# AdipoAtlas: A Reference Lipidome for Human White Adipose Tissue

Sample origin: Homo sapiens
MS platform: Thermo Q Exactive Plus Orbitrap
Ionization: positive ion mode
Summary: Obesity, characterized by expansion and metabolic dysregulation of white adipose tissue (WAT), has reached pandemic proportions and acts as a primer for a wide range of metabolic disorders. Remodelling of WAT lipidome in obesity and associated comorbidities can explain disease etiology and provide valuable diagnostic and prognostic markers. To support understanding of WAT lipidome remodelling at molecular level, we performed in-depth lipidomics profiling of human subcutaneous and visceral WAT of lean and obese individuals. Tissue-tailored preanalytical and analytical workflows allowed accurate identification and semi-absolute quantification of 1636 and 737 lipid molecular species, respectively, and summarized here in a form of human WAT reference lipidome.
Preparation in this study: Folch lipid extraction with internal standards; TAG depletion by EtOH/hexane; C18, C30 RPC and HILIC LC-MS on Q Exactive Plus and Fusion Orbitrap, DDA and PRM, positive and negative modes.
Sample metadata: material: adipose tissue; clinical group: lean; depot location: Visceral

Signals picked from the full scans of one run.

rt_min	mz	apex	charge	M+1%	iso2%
0.02	123.079	3.9e6	-	-	-
0.02	100.076	2.0e6	-	-	-
0.02	124.087	2.0e6	-	-	-
0.02	214.095	1.4e6	-	-	-
0.05	129.091	1.5e6	1	10	-
0.05	215.089	1.5e6	-	-	-
0.05	111.044	1.1e6	-	-	-
0.05	127.112	9.2e5	1	12	-
0.05	109.029	9.1e5	-	-	-
0.05	111.081	8.0e5	-	-	-
0.05	115.112	6.2e5	-	-	-
0.06	225.043	3.8e6	-	-	-
0.06	214.070	1.7e6	-	-	-
0.06	113.060	1.4e6	-	-	-
0.06	149.023	8.9e5	-	-	-
0.06	115.076	7.7e5	-	-	-
0.06	102.092	6.3e5	-	-	-
0.06	123.079	4.8e6	1	6	-
0.06	124.087	2.6e6	1	4	-
0.08	100.076	2.2e6	-	-	-
0.09	127.076	9.6e5	-	-	-
0.09	115.076	7.6e5	-	-	-
0.12	123.079	1.4e6	-	-	-
0.12	126.023	1.4e6	-	-	-
0.13	149.023	8.9e5	-	-	-
0.14	217.089	1.5e6	-	-	-
0.14	215.087	9.3e5	-	-	-
0.14	129.055	7.7e5	-	-	-
0.14	141.055	7.1e5	-	-	-
0.15	100.076	2.5e6	-	-	-
0.15	214.095	2.0e6	-	-	-
0.15	170.027	1.5e6	-	-	-
0.15	109.102	1.2e6	-	-	-
0.15	109.029	1.1e6	-	-	-
0.15	127.112	1.0e6	-	-	-
0.15	111.081	9.6e5	-	-	-
0.17	159.030	3.2e6	1	6	-
0.17	160.023	2.2e6	-	-	-
0.17	214.085	1.9e6	-	-	-
0.17	215.089	1.7e6	-	-	-
0.17	129.091	1.6e6	-	-	-
0.17	113.060	1.3e6	-	-	-
0.17	119.086	1.3e6	-	-	-
0.17	125.096	1.2e6	1	12	-
0.17	121.065	7.3e5	-	-	-
0.17	208.043	7.0e5	-	-	-
0.17	123.079	6.8e5	-	-	-
0.18	297.082	2.6e6	1	9	-
0.18	101.024	1.1e6	-	-	-
0.18	127.039	1.0e6	-	-	-
0.18	115.039	9.9e5	-	-	-
0.18	113.024	9.0e5	-	-	-
0.18	125.060	8.4e5	-	-	-
0.18	125.023	7.7e5	-	-	-
0.18	101.060	7.2e5	-	-	-
0.18	123.117	6.8e5	1	11	-
0.18	214.070	1.8e6	-	-	-
0.20	115.076	6.5e5	-	-	-
0.24	123.079	2.8e6	-	-	-
0.24	215.089	1.5e6	-	-	-
0.24	124.087	1.3e6	-	-	-
0.25	170.027	1.4e6	-	-	-
0.25	109.029	9.7e5	-	-	-
0.25	139.075	6.2e5	-	-	-
0.29	124.087	3.9e6	-	-	-
0.29	214.085	2.3e6	-	-	-
0.29	170.027	1.6e6	-	-	-
0.29	143.107	1.2e6	-	-	-
0.29	208.043	7.5e5	-	-	-
0.30	225.043	4.3e6	-	-	-
0.30	215.089	1.9e6	1	7	-
0.30	214.095	1.3e6	-	-	-
0.30	119.086	1.1e6	-	-	-
0.30	109.029	1.1e6	-	-	-
0.30	115.076	7.5e5	1	9	13
0.30	226.042	7.1e5	-	-	-
0.30	121.065	6.8e5	-	-	-
0.30	214.081	6.4e5	-	-	-
0.31	123.079	4.5e6	1	7	-
0.31	126.023	1.4e6	-	-	-
0.32	129.091	1.3e6	-	-	-
0.34	115.076	6.8e5	-	-	-
0.36	100.076	1.8e6	-	-	-
0.36	170.027	1.4e6	-	-	-
0.37	123.079	3.0e6	-	-	-
0.43	109.029	8.4e5	-	-	-
0.43	113.024	8.0e5	-	-	-
0.43	113.060	7.8e5	-	-	-
0.46	123.079	6.2e6	-	-	-
0.46	102.092	7.6e5	-	-	-
0.47	215.089	2.1e6	-	-	-
0.47	170.027	1.4e6	1	8	-
0.47	101.097	1.2e6	-	-	-
0.47	113.060	1.1e6	-	-	-
0.47	149.023	9.9e5	1	11	-
0.47	119.086	9.8e5	-	-	-
0.47	111.044	8.3e5	-	-	-
0.47	142.996	7.5e5	-	-	-
0.47	121.065	7.0e5	-	-	-
0.49	214.085	1.9e6	-	-	-
0.49	214.095	1.6e6	-	-	-
0.50	118.086	2.9e6	-	-	-
0.50	158.154	6.3e6	-	-	-
0.50	213.160	6.1e6	-	-	-
0.50	251.187	5.8e6	-	-	-
0.50	212.176	5.8e6	-	-	-
0.50	238.155	5.8e6	-	-	-
0.50	277.202	5.7e6	-	-	-
0.50	173.129	5.6e6	-	-	-
0.50	126.091	5.2e6	-	-	-
0.50	261.171	5.0e6	-	-	-
0.50	184.170	5.0e6	-	-	-
0.50	227.175	4.8e6	-	-	-
0.50	233.176	4.6e6	-	-	-
0.50	115.087	4.6e6	-	-	-
0.50	280.202	4.6e6	-	-	-
0.50	158.118	4.5e6	-	-	-
0.50	151.098	4.4e6	-	-	-
0.50	275.187	4.4e6	-	-	-
0.50	199.181	4.2e6	-	-	-
0.50	197.140	4.2e6	-	-	-
0.50	289.202	4.1e6	-	-	-
0.50	290.198	3.9e6	-	-	-
0.50	236.212	3.9e6	-	-	-
0.50	140.107	3.7e6	-	-	-
0.50	307.213	3.7e6	-	-	-
0.50	291.218	3.7e6	-	-	-
0.50	209.201	3.7e6	-	-	-
0.50	170.118	3.7e6	-	-	-
0.50	266.223	3.6e6	-	-	-
0.50	143.154	3.5e6	-	-	-
0.50	279.182	3.5e6	-	-	-
0.50	186.185	3.5e6	-	-	-
0.50	279.218	3.5e6	-	-	-
0.50	282.218	3.5e6	-	-	-
0.50	218.140	3.4e6	-	-	-
0.50	276.182	3.4e6	-	-	-
0.50	293.197	3.4e6	-	-	-
0.50	302.198	3.4e6	-	-	-
0.50	268.202	3.4e6	-	-	-
0.50	246.171	3.3e6	-	-	-
0.50	239.212	3.3e6	-	-	-
0.50	319.213	3.3e6	-	-	-
0.50	140.082	3.2e6	-	-	-
0.50	232.156	3.2e6	-	-	-
0.50	294.218	3.1e6	-	-	-
0.50	144.102	3.1e6	-	-	-
0.50	288.182	3.0e6	-	-	-
0.50	305.234	3.0e6	-	-	-
0.50	304.213	3.0e6	-	-	-
0.50	157.097	3.0e6	-	-	-
0.50	239.187	3.0e6	-	-	-
0.50	321.228	3.0e6	-	-	-
0.50	248.151	3.0e6	-	-	-
0.50	303.218	3.0e6	-	-	-
0.50	274.166	2.9e6	-	-	-
0.50	306.218	2.8e6	-	-	-
0.50	214.180	2.8e6	-	-	-
0.50	316.213	2.8e6	-	-	-
0.50	226.216	2.8e6	-	-	-
0.50	132.102	2.8e6	-	-	-
0.50	317.234	2.8e6	-	-	-
0.50	101.071	2.7e6	-	-	-
0.50	295.213	2.7e6	-	-	-
0.50	292.238	2.7e6	-	-	-
0.50	206.140	2.7e6	-	-	-
0.50	142.098	2.7e6	-	-	-
0.50	184.206	2.7e6	-	-	-
0.50	244.156	2.6e6	-	-	-
0.50	333.228	2.6e6	-	-	-
0.50	152.107	2.6e6	-	-	-
0.50	197.201	2.6e6	-	-	-
0.50	293.233	2.6e6	-	-	-
0.50	204.124	2.5e6	-	-	-
0.50	253.227	2.5e6	-	-	-
0.50	319.249	2.4e6	-	-	-
0.50	230.140	2.4e6	-	-	-
0.50	248.212	2.4e6	-	-	-
0.50	280.238	2.4e6	-	-	-
0.50	292.213	2.4e6	-	-	-
0.50	253.166	2.3e6	-	-	-
0.50	167.129	2.3e6	-	-	-
0.50	212.164	2.3e6	-	-	-
0.50	278.198	2.3e6	-	-	-
0.50	260.151	2.3e6	-	-	-
0.50	287.187	2.3e6	-	-	-
0.50	157.170	2.3e6	-	-	-
0.50	160.133	2.2e6	-	-	-
0.50	318.229	2.2e6	-	-	-
0.50	335.244	2.2e6	-	-	-
0.50	277.166	2.2e6	-	-	-
0.50	264.182	2.2e6	-	-	-
0.50	258.171	2.2e6	-	-	-
0.50	330.229	2.1e6	-	-	-
0.50	229.191	2.1e6	-	-	-
0.50	309.228	2.1e6	-	-	-
0.50	153.113	2.1e6	-	-	-
0.50	272.187	2.0e6	-	-	-
0.50	130.086	2.0e6	-	-	-
0.50	332.244	2.0e6	-	-	-
0.50	300.182	2.0e6	-	-	-
0.50	263.223	1.9e6	-	-	-
0.50	332.208	1.9e6	-	-	-
0.50	228.196	1.9e6	-	-	-
0.50	286.166	1.9e6	-	-	-
0.50	237.233	1.9e6	-	-	-
0.50	334.224	1.8e6	-	-	-
0.50	214.155	1.8e6	-	-	-
0.50	196.170	1.8e6	-	-	-
0.50	190.109	1.8e6	-	-	-
0.50	264.243	1.8e6	-	-	-
0.50	161.082	1.7e6	-	-	-
0.50	156.102	1.7e6	-	-	-
0.50	314.197	1.7e6	-	-	-
0.50	306.229	1.6e6	-	-	-
0.50	171.186	1.6e6	-	-	-
0.50	310.212	1.5e6	-	-	-
0.50	262.203	1.5e6	-	-	-
0.50	149.082	1.4e6	-	-	-
0.50	194.154	1.4e6	-	-	-
0.50	130.159	1.4e6	-	-	-
0.50	180.138	1.4e6	-	-	-
0.50	166.159	1.4e6	-	-	-
0.50	174.149	1.3e6	-	-	-
0.50	170.092	1.3e6	-	-	-
0.50	109.102	1.3e6	-	-	-
0.50	105.954	1.3e6	-	-	-
0.52	103.956	2.4e6	-	-	-
0.53	121.966	1.1e6	-	-	-
0.53	214.084	8.6e5	-	-	-
0.54	216.096	6.9e5	-	-	-
0.57	210.058	1.4e6	1	12	-
0.66	101.080	6.2e5	-	-	-
0.72	214.084	6.6e5	-	-	-
0.74	100.076	6.0e6	-	-	-
0.76	114.092	1.1e6	-	-	-
0.79	146.980	4.6e6	-	-	-
0.79	167.013	9.6e5	-	-	-
0.80	125.986	1.5e6	-	-	-
0.82	214.095	6.5e5	-	-	-
0.83	114.092	9.4e5	-	-	-
0.85	100.076	6.0e6	-	-	-
0.95	498.645	3.7e6	3	46	-
0.95	525.307	2.8e6	-	-	-
0.95	503.294	2.6e6	-	-	-
0.95	542.336	2.6e6	3	84	-
0.95	439.608	1.8e6	-	-	-
0.95	470.946	1.4e6	-	-	-
0.95	507.794	1.1e6	-	-	-
0.95	571.687	1.0e6	3	110	-
0.95	393.228	1.0e6	-	-	-
0.95	571.811	9.8e5	-	-	-
0.95	444.244	8.2e5	-	-	-
0.95	531.817	7.8e5	2	97	-
0.95	617.859	7.1e5	-	-	-
0.95	483.635	5.6e6	1	13	-
0.95	452.278	5.2e6	2	48	-
0.95	518.819	4.9e6	2	33	-
0.95	586.834	3.3e6	2	58	-
0.95	527.661	3.2e6	3	82	-
0.95	542.808	3.2e6	-	-	-
0.95	569.333	2.6e6	2	53	-
0.95	591.346	2.4e6	2	59	-
0.95	499.962	1.9e6	3	85	-
0.95	437.254	1.8e6	2	50	-
0.95	415.241	1.6e6	2	43	-
0.95	443.765	1.4e6	-	-	-
0.95	399.738	1.3e6	-	-	-
0.95	529.807	1.1e6	2	49	-
0.95	206.894	1.1e6	-	-	-
0.95	551.820	1.0e6	-	-	-
0.95	475.294	9.4e5	-	-	-
0.95	595.846	9.1e5	-	-	-
0.95	679.398	8.7e5	-	-	-
0.95	529.648	8.5e5	-	-	-
0.95	586.697	8.2e5	-	-	-
0.95	342.869	8.1e5	-	-	-
0.95	592.317	6.8e5	-	-	-
0.96	218.920	6.3e6	-	-	-
0.96	420.885	5.3e6	-	-	-
0.96	512.986	4.5e6	3	79	-
0.96	408.252	3.2e6	2	35	-
0.96	716.435	2.7e6	-	-	-
0.96	498.782	2.6e6	2	52	-
0.96	481.281	2.3e6	2	75	-
0.96	465.787	1.9e6	-	-	-
0.96	284.910	1.9e6	-	-	-
0.96	118.087	1.9e6	-	-	-
0.96	557.012	1.8e6	-	-	-
0.96	674.887	1.8e6	2	71	-
0.96	485.287	1.7e6	3	83	-
0.96	407.189	1.6e6	-	-	-
0.96	657.385	1.4e6	2	64	-
0.96	410.856	1.4e6	-	-	-
0.96	432.743	1.4e6	-	-	-
0.96	243.942	1.3e6	-	-	-
0.96	302.196	1.3e6	-	-	-
0.96	611.325	1.1e6	-	-	-
0.96	445.750	1.1e6	-	-	-
0.96	465.778	1.1e6	-	-	-
0.96	461.745	1.0e6	-	-	-
0.96	589.312	9.7e5	-	-	-
0.96	406.236	9.5e5	-	-	-
0.96	441.260	9.5e5	-	-	-
0.96	467.301	9.4e5	-	-	-
0.96	593.824	8.9e5	-	-	-
0.96	505.772	8.8e5	-	-	-
0.96	558.857	8.4e5	-	-	-
0.96	615.837	8.3e5	-	-	-
0.96	546.831	7.4e5	-	-	-
0.96	388.716	7.1e5	-	-	-
0.96	412.853	6.9e5	-	-	-
0.97	498.310	6.1e6	1	12	-
0.97	352.898	5.6e6	-	-	-
0.97	468.959	5.6e6	3	55	-
0.97	317.143	5.5e6	1	12	-
0.97	155.054	5.2e6	-	-	-
0.97	454.284	3.7e6	3	63	-
0.97	564.821	3.5e6	2	57	-
0.97	488.872	3.5e6	-	-	-
0.97	608.847	3.4e6	2	61	-
0.97	346.707	3.3e6	2	32	-
0.97	236.072	3.2e6	-	-	-
0.97	520.795	3.0e6	2	49	-
0.97	634.876	2.9e6	2	57	-
0.97	368.720	2.6e6	-	-	-
0.97	652.873	2.6e6	2	79	-
0.97	459.267	2.5e6	2	43	-
0.97	379.711	2.5e6	2	51	-
0.97	405.196	2.4e6	-	-	-
0.97	423.275	2.3e6	2	45	-
0.97	386.238	2.2e6	2	30	-
0.97	390.733	2.1e6	2	33	-
0.97	346.222	2.1e6	-	-	-
0.97	476.769	2.1e6	2	50	-
0.97	613.359	1.8e6	2	64	-
0.97	422.882	1.7e6	-	-	-
0.97	367.207	1.7e6	-	-	-
0.97	354.895	1.7e6	-	-	-
0.97	323.181	1.6e6	-	-	-
0.97	509.312	1.6e6	2	48	-
0.97	503.795	1.6e6	-	-	-
0.97	702.863	1.5e6	-	-	-
0.97	455.936	1.5e6	3	79	-
0.97	164.128	1.5e6	-	-	-
0.97	229.091	1.4e6	-	-	-
0.97	381.727	1.4e6	-	-	-
0.97	525.809	1.3e6	-	-	-
0.97	411.234	1.3e6	-	-	-
0.97	449.222	1.3e6	-	-	-
0.97	335.685	1.2e6	-	-	-
0.97	692.834	1.2e6	-	-	-
0.97	421.751	1.2e6	-	-	-
0.97	527.785	1.2e6	-	-	-
0.97	424.933	1.2e6	-	-	-
0.97	337.700	1.1e6	-	-	-
0.97	485.781	1.1e6	-	-	-
0.97	304.696	1.1e6	-	-	-
0.97	770.851	1.1e6	-	-	-
0.97	477.959	1.0e6	-	-	-
0.97	549.798	1.0e6	-	-	-
0.97	490.870	1.0e6	-	-	-
0.97	495.241	1.0e6	-	-	-
0.97	107.967	1.0e6	-	-	-
0.97	478.844	1.0e6	-	-	-
0.97	367.196	1.0e6	-	-	-
0.97	410.729	9.9e5	-	-	-
0.97	488.270	9.7e5	-	-	-
0.97	567.299	9.6e5	-	-	-
0.97	448.608	9.6e5	-	-	-
0.97	501.259	9.2e5	-	-	-
0.97	487.791	9.2e5	2	72	-
0.97	450.262	8.7e5	-	-	-
0.97	633.338	8.5e5	-	-	-
0.97	427.240	8.2e5	-	-	-
0.97	327.171	8.2e5	-	-	-
0.97	463.768	8.1e5	-	-	-
0.97	545.286	8.0e5	-	-	-
0.97	824.485	7.8e5	-	-	-
0.97	502.970	7.2e5	-	-	-
0.97	532.297	7.1e5	-	-	-
0.97	208.891	7.0e5	-	-	-
0.97	350.196	6.8e5	-	-	-
0.97	471.266	6.7e5	-	-	-
0.97	701.411	6.7e5	-	-	-
0.98	428.249	5.7e6	-	-	-
0.98	335.223	5.1e6	2	28	-
0.98	273.117	4.9e6	1	11	-
0.98	361.169	4.8e6	1	13	56
0.98	566.889	4.7e6	-	-	-
0.98	694.422	4.5e6	2	64	-
0.98	349.183	4.2e6	1	15	-
0.98	483.969	4.2e6	-	-	-
0.98	430.265	4.1e6	2	47	-
0.98	246.206	4.0e6	1	16	-
0.98	333.207	3.8e6	2	35	-
0.98	185.065	3.4e6	-	-	-
0.98	401.262	3.3e6	-	-	-
0.98	630.860	3.1e6	2	65	-
0.98	159.028	3.0e6	-	-	-
